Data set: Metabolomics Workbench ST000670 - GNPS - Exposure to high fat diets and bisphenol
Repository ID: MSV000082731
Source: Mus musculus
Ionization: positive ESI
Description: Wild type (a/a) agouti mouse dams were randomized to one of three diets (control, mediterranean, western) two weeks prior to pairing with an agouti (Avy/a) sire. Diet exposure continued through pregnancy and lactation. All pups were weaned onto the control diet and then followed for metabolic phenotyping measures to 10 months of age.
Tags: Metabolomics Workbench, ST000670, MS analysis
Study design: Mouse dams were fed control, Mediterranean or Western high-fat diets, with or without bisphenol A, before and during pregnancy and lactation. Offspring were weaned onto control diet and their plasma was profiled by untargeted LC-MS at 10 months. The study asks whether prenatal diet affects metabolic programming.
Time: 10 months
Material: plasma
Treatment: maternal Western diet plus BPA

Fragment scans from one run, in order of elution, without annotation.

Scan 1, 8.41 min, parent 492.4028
idx,m/e,RelativeIntensity
1,60.084,31
2,102.129,336
3,203.128,37
4,216.978,54
5,301.140,81
6,325.213,48
7,391.280,206
8,391.318,39
9,413.268,999
10,419.232,61
11,427.325,186
12,431.303,55
13,475.297,123
14,492.403,148

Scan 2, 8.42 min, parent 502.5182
idx,m/e,RelativeIntensity
1,107.070,125
2,191.071,70
3,251.056,121
4,264.268,83
5,301.139,87
6,307.109,111
7,363.175,109
8,391.280,201
9,413.260,999
10,475.290,194
11,485.504,84
12,492.393,127
13,492.402,109
14,502.522,399

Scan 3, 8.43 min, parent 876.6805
idx,m/e,RelativeIntensity
1,184.073,227
2,815.704,38
3,818.661,22
4,834.596,56
5,834.680,999
6,852.570,30
7,852.680,953
8,876.683,652

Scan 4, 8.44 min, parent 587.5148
idx,m/e,RelativeIntensity
1,59.064,142
2,259.174,89
3,508.543,999
4,529.459,80
5,552.519,65
6,574.450,166
7,574.516,226
8,574.598,33

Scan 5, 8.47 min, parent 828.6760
idx,m/e,RelativeIntensity
1,184.073,260
2,264.268,138
3,614.622,81
4,632.635,259
5,645.482,30
6,650.644,19
7,670.620,23
8,671.629,168
9,769.468,27
10,794.687,487
11,802.664,58
12,812.613,854
13,812.691,189
14,828.683,999

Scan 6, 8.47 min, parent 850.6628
idx,m/e,RelativeIntensity
1,184.073,186
2,614.620,17
3,632.633,30
4,645.482,26
5,671.619,15
6,769.466,15
7,791.591,18
8,794.678,67
9,812.621,100
10,812.697,35
11,828.551,124
12,828.681,571
13,828.749,16
14,850.663,999

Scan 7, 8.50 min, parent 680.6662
idx,m/e,RelativeIntensity
1,59.063,228
2,264.270,19
3,551.331,20
4,604.600,40
5,607.389,41
6,616.176,75
7,617.188,20
8,630.616,23
9,654.637,38
10,662.646,25
11,663.454,100
12,670.612,920
13,676.620,290
14,680.664,999

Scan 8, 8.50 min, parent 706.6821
idx,m/e,RelativeIntensity
1,59.062,189
2,369.353,16
3,495.271,36
4,551.321,18
5,604.601,19
6,607.395,18
7,630.618,23
8,663.450,69
9,670.610,294
10,676.619,107
11,680.488,23
12,680.582,20
13,680.667,546
14,706.681,999

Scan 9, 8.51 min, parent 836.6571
idx,m/e,RelativeIntensity
1,184.073,292
2,625.514,40
3,653.598,28
4,670.607,21
5,695.634,310
6,706.678,79
7,749.507,69
8,765.577,22
9,777.598,54
10,782.569,372
11,808.584,999
12,808.694,38

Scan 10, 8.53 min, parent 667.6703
idx,m/e,RelativeIntensity
1,264.268,129
2,339.289,657
3,340.291,253
4,367.319,800
5,368.322,250
6,586.588,56
7,604.599,536
8,622.613,160
9,631.565,999
10,632.569,616
11,645.544,158
12,645.597,650
13,649.572,68
14,650.574,85

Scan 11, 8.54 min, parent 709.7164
idx,m/e,RelativeIntensity
1,88.113,112
2,161.133,37
3,264.269,38
4,287.274,38
5,295.228,89
6,369.352,999
7,604.606,84
8,622.609,46
9,630.617,104
10,632.563,52
11,648.629,72
12,663.568,98
13,698.607,574
14,709.720,282

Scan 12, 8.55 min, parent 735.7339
idx,m/e,RelativeIntensity
1,88.113,78
2,161.132,48
3,184.074,26
4,243.213,29
5,301.212,29
6,319.229,46
7,369.351,999
8,604.514,30
9,630.627,33
10,648.619,27
11,687.568,87
12,698.600,28
13,722.608,447
14,735.731,291

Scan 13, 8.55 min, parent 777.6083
idx,m/e,RelativeIntensity
1,184.072,265
2,359.026,23
3,369.349,32
4,619.592,61
5,722.602,26
6,735.734,38
7,760.221,104
8,760.582,999

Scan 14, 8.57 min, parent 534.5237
idx,m/e,RelativeIntensity
1,144.119,97
2,145.012,73
3,149.024,454
4,150.026,388
5,151.028,251
6,167.036,52
7,264.273,386
8,264.286,164
9,294.280,208
10,393.280,120
11,393.296,371
12,516.498,206
13,516.517,383
14,534.519,999

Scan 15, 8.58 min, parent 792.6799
idx,m/e,RelativeIntensity
1,88.113,45
2,184.073,199
3,299.058,26
4,359.027,36
5,429.091,29
6,493.388,87
7,603.518,31
8,727.563,113
9,750.633,37
10,758.222,246
11,758.576,416
12,759.230,38
13,784.581,999
14,792.677,494

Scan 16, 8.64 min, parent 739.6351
idx,m/e,RelativeIntensity
1,59.062,116
2,335.217,20
3,359.217,24
4,369.352,57
5,370.364,14
6,579.531,33
7,671.554,17
8,685.462,13
9,703.561,326
10,726.548,59
11,726.638,417
12,726.707,76
13,727.560,57
14,739.634,999

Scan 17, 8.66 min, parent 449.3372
idx,m/e,RelativeIntensity
1,59.063,373
2,177.039,30
3,195.016,29
4,195.057,27
5,219.059,42
6,279.090,40
7,301.143,135
8,413.213,25
9,413.265,999
10,449.336,230

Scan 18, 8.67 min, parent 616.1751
idx,m/e,RelativeIntensity
1,307.108,155
2,363.176,159
3,413.268,641
4,413.300,132
5,419.223,76
6,449.286,20
7,449.333,38
8,449.348,79
9,475.295,30
10,492.420,443
11,557.165,208
12,616.173,999

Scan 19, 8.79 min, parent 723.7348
idx,m/e,RelativeIntensity
1,147.116,46
2,301.215,44
3,319.227,48
4,355.190,43
5,369.351,704
6,370.355,999
7,579.534,514
8,645.440,229
9,656.583,73
10,688.572,84
11,694.535,83
12,694.683,129
13,706.584,57
14,723.732,77

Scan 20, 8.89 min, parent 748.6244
idx,m/e,RelativeIntensity
1,369.352,111
2,383.367,29
3,632.622,27
4,632.648,21
5,724.621,21
6,725.544,341
7,725.623,62
8,737.503,27
9,737.617,999
10,737.742,161
11,748.625,648

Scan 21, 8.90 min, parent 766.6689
idx,m/e,RelativeIntensity
1,88.112,127
2,184.073,23
3,357.205,18
4,369.352,129
5,384.368,22
6,450.354,27
7,725.547,164
8,725.618,19
9,737.550,25
10,737.621,307
11,737.751,91
12,748.573,16
13,748.621,748
14,766.667,999

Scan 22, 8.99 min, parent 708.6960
idx,m/e,RelativeIntensity
1,59.063,123
2,411.349,15
3,435.348,16
4,575.505,14
5,632.636,30
6,673.630,548
7,708.698,999

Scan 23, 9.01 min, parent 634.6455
idx,m/e,RelativeIntensity
1,252.269,60
2,264.269,661
3,265.272,73
4,268.300,154
5,282.282,154
6,565.545,51
7,605.551,150
8,608.631,150
9,614.630,188
10,616.638,114
11,632.499,54
12,632.565,340
13,632.633,999
14,634.650,633

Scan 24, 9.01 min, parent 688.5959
idx,m/e,RelativeIntensity
1,264.270,185
2,268.299,203
3,339.286,98
4,369.347,428
5,605.542,327
6,616.631,317
7,632.573,299
8,632.637,591
9,633.580,571
10,634.451,86
11,634.648,828
12,668.613,121
13,668.649,159
14,688.603,999

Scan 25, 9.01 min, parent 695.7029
idx,m/e,RelativeIntensity
1,264.270,224
2,369.350,144
3,580.539,784
4,608.625,173
5,616.642,145
6,632.632,999
7,633.572,99
8,634.647,315
9,650.639,243
10,660.611,135
11,668.626,139
12,678.585,75
13,688.527,271
14,688.605,540

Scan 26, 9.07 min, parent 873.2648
idx,m/e,RelativeIntensity
1,184.073,706
2,185.076,50
3,355.070,64
4,575.502,42
5,649.516,64
6,773.511,58
7,786.601,999
8,815.642,37
9,831.705,41
10,832.242,373
11,832.583,451
12,832.705,119
13,855.750,31
14,873.268,413

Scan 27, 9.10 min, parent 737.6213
idx,m/e,RelativeIntensity
1,59.062,93
2,184.074,76
3,369.343,15
4,397.391,17
5,647.459,42
6,701.552,39
7,720.586,40
8,720.637,19
9,724.625,116
10,725.549,233
11,725.631,120
12,734.574,155
13,734.646,214
14,737.618,999

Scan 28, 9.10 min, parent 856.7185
idx,m/e,RelativeIntensity
1,184.073,340
2,725.550,54
3,725.648,20
4,734.636,26
5,737.619,228
6,759.575,95
7,788.612,34
8,846.694,964
9,856.717,999

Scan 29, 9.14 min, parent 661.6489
idx,m/e,RelativeIntensity
1,266.285,32
2,284.294,66
3,293.209,24
4,337.273,49
5,346.337,66
6,360.352,63
7,368.389,77
8,616.637,69
9,617.587,126
10,626.613,894
11,634.650,923
12,635.592,31
13,652.659,999
14,661.652,100

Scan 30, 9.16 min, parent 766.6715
idx,m/e,RelativeIntensity
1,88.112,112
2,184.073,57
3,293.209,41
4,369.352,573
5,370.355,42
6,493.386,31
7,581.543,124
8,625.518,35
9,646.646,60
10,664.664,30
11,678.675,150
12,696.592,342
13,696.672,571
14,766.669,999

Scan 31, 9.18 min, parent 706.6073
idx,m/e,RelativeIntensity
1,367.336,74
2,369.351,999
3,383.320,54
4,384.333,57
5,385.344,124
6,411.348,109
7,439.379,109
8,467.410,247
9,495.442,101
10,523.474,101
11,671.575,232
12,684.612,579
13,689.716,50
14,706.601,440

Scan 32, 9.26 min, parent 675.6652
idx,m/e,RelativeIntensity
1,281.284,21
2,360.351,577
3,638.581,43
4,640.626,999
5,641.692,125
6,641.911,47
7,642.069,54
8,642.108,62
9,642.278,167
10,642.474,258
11,642.666,86
12,642.876,57
13,658.640,70
14,675.664,122

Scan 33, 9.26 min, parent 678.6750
idx,m/e,RelativeIntensity
1,360.352,358
2,361.355,45
3,362.358,51
4,363.362,22
5,640.629,999
6,641.630,32
7,642.637,48
8,643.639,719
9,678.675,85

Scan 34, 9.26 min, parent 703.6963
idx,m/e,RelativeIntensity
1,360.352,41
2,361.356,44
3,362.356,49
4,363.359,22
5,640.629,175
6,641.632,44
7,642.638,37
8,643.638,684
9,678.673,37
10,703.698,999

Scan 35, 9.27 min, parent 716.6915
idx,m/e,RelativeIntensity
1,59.062,223
2,325.213,21
3,343.225,64
4,640.635,25
5,643.635,68
6,703.696,207
7,711.568,999
8,716.694,390

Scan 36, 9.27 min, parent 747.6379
idx,m/e,RelativeIntensity
1,59.064,104
2,88.113,164
3,184.073,122
4,243.220,46
5,369.352,288
6,383.375,61
7,643.640,49
8,671.581,55
9,703.699,190
10,711.570,999
11,716.689,638
12,734.571,515
13,734.642,601
14,747.641,679

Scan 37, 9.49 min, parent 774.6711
idx,m/e,RelativeIntensity
1,88.112,140
2,184.073,32
3,520.510,5
4,745.524,5
5,745.627,253
6,745.688,7
7,756.555,31
8,774.676,999

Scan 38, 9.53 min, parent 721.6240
idx,m/e,RelativeIntensity
1,59.062,109
2,277.216,9
3,295.227,15
4,369.352,81
5,451.217,8
6,580.540,14
7,663.566,16
8,685.551,80
9,708.411,13
10,708.496,6
11,708.521,6
12,708.627,162
13,709.545,9
14,721.624,999

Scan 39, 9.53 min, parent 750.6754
idx,m/e,RelativeIntensity
1,88.113,177
2,685.552,22
3,708.624,29
4,721.483,43
5,721.625,533
6,750.675,999

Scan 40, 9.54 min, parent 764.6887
idx,m/e,RelativeIntensity
1,102.129,101
2,493.428,45
3,575.506,31
4,579.537,38
5,617.180,41
6,721.625,193
7,750.558,163
8,750.676,999
9,764.688,475

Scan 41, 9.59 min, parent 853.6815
idx,m/e,RelativeIntensity
1,59.063,22
2,184.073,121
3,197.080,46
4,777.616,25
5,795.631,74
6,808.585,166
7,812.615,999
8,853.691,300

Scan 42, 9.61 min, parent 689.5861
idx,m/e,RelativeIntensity
1,297.242,124
2,329.220,133
3,367.338,345
4,367.363,121
5,369.353,999
6,371.363,111
7,383.333,270
8,385.345,129
9,413.266,353
10,515.419,263
11,532.445,109
12,665.586,336
13,682.616,274
14,689.578,743

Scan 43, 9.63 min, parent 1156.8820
idx,m/e,RelativeIntensity
1,184.073,47
2,575.509,11
3,601.515,7
4,615.488,11
5,617.512,10
6,897.763,22
7,914.748,102
8,955.580,7
9,955.656,5
10,955.722,16
11,955.766,26
12,955.805,115
13,986.732,5
14,1156.886,999

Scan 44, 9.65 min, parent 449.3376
idx,m/e,RelativeIntensity
1,59.062,999
2,102.126,62
3,149.022,547
4,167.032,68
5,204.126,54
6,279.134,48
7,279.158,48
8,289.286,73
9,383.329,370
10,391.283,640
11,427.342,118
12,445.287,80
13,445.370,251
14,449.332,600

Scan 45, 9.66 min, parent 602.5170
idx,m/e,RelativeIntensity
1,88.114,360
2,88.124,204
3,173.108,50
4,208.185,109
5,212.117,41
6,279.157,126
7,383.325,185
8,391.284,655
9,445.273,80
10,445.364,80
11,445.376,380
12,449.336,831
13,449.361,221
14,602.516,999

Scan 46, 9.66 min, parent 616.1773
idx,m/e,RelativeIntensity
1,102.128,16
2,175.139,16
3,212.117,29
4,213.128,12
5,279.178,13
6,391.266,24
7,391.292,51
8,449.338,50
9,449.360,21
10,557.168,171
11,602.445,45
12,602.522,166
13,616.179,999

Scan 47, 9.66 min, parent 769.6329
idx,m/e,RelativeIntensity
1,184.071,14
2,212.110,24
3,449.337,57
4,498.151,39
5,557.158,126
6,602.529,44
7,616.177,656
8,616.463,70
9,628.544,21
10,676.234,22
11,677.236,22
12,734.536,23
13,767.161,35
14,769.635,999

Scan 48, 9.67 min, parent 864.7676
idx,m/e,RelativeIntensity
1,184.073,167
2,591.496,49
3,751.516,21
4,782.568,81
5,806.573,84
6,810.600,999
7,847.677,23
8,864.769,63

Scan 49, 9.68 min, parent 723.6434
idx,m/e,RelativeIntensity
1,59.063,169
2,663.441,16
3,723.641,999

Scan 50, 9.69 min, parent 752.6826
idx,m/e,RelativeIntensity
1,88.113,117
2,367.339,113
3,369.352,999
4,577.522,131
5,663.464,63
6,713.596,76
7,723.504,87
8,723.573,79
9,723.639,416
10,730.575,54
11,730.615,417
12,730.669,88
13,730.730,55
14,752.687,567

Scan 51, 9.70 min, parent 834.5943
idx,m/e,RelativeIntensity
1,184.074,122
2,491.412,209
3,493.428,218
4,517.429,101
5,519.443,54
6,545.451,27
7,547.478,47
8,575.504,159
9,601.520,242
10,603.527,25
11,760.586,339
12,773.670,29
13,790.695,999
14,834.602,475

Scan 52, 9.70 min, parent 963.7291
idx,m/e,RelativeIntensity
1,603.544,29
2,604.538,63
3,626.523,24
4,834.601,32
5,845.666,198
6,845.746,37
7,886.784,22
8,921.750,999
9,921.833,42
10,922.312,24
11,963.728,313

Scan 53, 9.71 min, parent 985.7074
idx,m/e,RelativeIntensity
1,291.232,76
2,655.493,117
3,677.482,21
4,921.703,43
5,921.763,42
6,963.729,949
7,980.756,229
8,981.281,23
9,985.714,999

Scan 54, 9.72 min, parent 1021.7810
idx,m/e,RelativeIntensity
1,184.074,35
2,677.484,29
3,963.732,221
4,980.763,26
5,985.713,999
6,985.836,32
7,1003.872,31
8,1021.787,238

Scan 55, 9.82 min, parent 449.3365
idx,m/e,RelativeIntensity
1,59.062,193
2,163.112,51
3,165.090,219
4,175.115,21
5,191.107,62
6,205.125,36
7,219.135,39
8,367.341,51
9,373.307,27
10,401.341,23
11,429.373,999
12,449.332,80

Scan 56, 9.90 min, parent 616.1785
idx,m/e,RelativeIntensity
1,102.126,22
2,498.151,14
3,557.161,203
4,616.178,999

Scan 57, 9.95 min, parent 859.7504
idx,m/e,RelativeIntensity
1,59.062,124
2,547.472,199
3,559.471,225
4,561.494,110
5,573.487,342
6,585.490,74
7,599.503,321
8,601.521,54
9,758.579,44
10,827.709,57
11,839.714,110
12,844.737,149
13,856.740,999
14,859.748,853

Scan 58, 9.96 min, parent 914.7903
idx,m/e,RelativeIntensity
1,88.113,924
2,561.487,151
3,573.489,113
4,577.519,288
5,584.577,76
6,585.492,117
7,599.500,93
8,641.516,79
9,856.744,91
10,859.744,235
11,862.701,127
12,888.820,355
13,906.756,999
14,906.821,80

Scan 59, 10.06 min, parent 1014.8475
idx,m/e,RelativeIntensity
1,647.507,99
2,649.520,68
3,673.520,120
4,950.728,50
5,977.755,31
6,994.786,999
7,994.942,21
8,1014.844,173

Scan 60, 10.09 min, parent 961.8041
idx,m/e,RelativeIntensity
1,59.062,78
2,599.506,33
3,901.733,29
4,903.729,14
5,925.726,314
6,925.802,95
7,937.744,12
8,954.762,207
9,954.842,569
10,961.802,999
